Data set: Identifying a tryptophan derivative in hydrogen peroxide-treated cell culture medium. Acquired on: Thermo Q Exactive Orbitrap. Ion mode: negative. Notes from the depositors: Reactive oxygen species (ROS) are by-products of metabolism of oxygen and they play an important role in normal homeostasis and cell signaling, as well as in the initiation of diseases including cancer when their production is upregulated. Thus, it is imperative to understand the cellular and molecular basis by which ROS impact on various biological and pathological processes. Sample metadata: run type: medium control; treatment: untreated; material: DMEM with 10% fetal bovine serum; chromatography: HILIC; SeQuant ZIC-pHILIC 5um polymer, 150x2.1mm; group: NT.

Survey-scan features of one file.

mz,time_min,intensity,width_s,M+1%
355.1683,2.82,4.5e4,13,-
265.1082,2.85,1.7e5,18,-
271.2280,2.85,1.2e5,15,-
107.0156,2.85,1.1e5,30,-
220.1464,2.85,1.1e5,14,-
213.1856,2.85,1.0e5,15,-
244.1376,2.85,9.9e4,13,-
311.2229,2.85,6.9e4,17,-
197.1540,2.85,6.6e4,12,-
335.2228,2.85,6.5e4,17,-
278.1160,2.85,6.2e4,73,-
313.2386,2.85,5.4e4,15,-
233.1544,2.85,4.1e4,34,-
253.1597,2.85,3.9e4,9,-
226.0924,2.85,3.6e4,43,-
185.1540,2.88,1.5e5,13,-
227.1047,2.88,1.5e5,94,-
205.0725,2.88,1.1e5,80,-
270.2439,2.88,7.0e4,15,-
244.1202,2.88,5.8e4,46,-
286.0908,2.88,5.7e4,11,-
207.1385,2.88,5.4e4,19,-
319.1551,2.88,5.0e4,12,-
307.1552,2.88,4.9e4,11,-
111.0382,2.88,4.6e4,153,-
147.0747,2.88,4.1e4,36,-
110.0712,2.88,3.9e4,32,-
107.0603,2.88,3.9e4,53,-
209.1542,2.88,3.8e4,12,-
225.1492,2.88,3.7e4,17,-
87.0077,2.88,3.5e4,24,-
195.0669,2.88,3.3e4,7,-
269.1395,2.91,6.4e4,16,-
217.1087,2.91,5.1e4,34,-
241.1443,2.91,4.9e4,19,-
230.0680,2.91,3.8e4,28,-
134.8651,2.91,3.3e4,23,-
361.1508,2.91,3.2e4,6,-
289.1448,2.94,7.7e4,11,-
122.0362,2.94,4.7e4,14,-
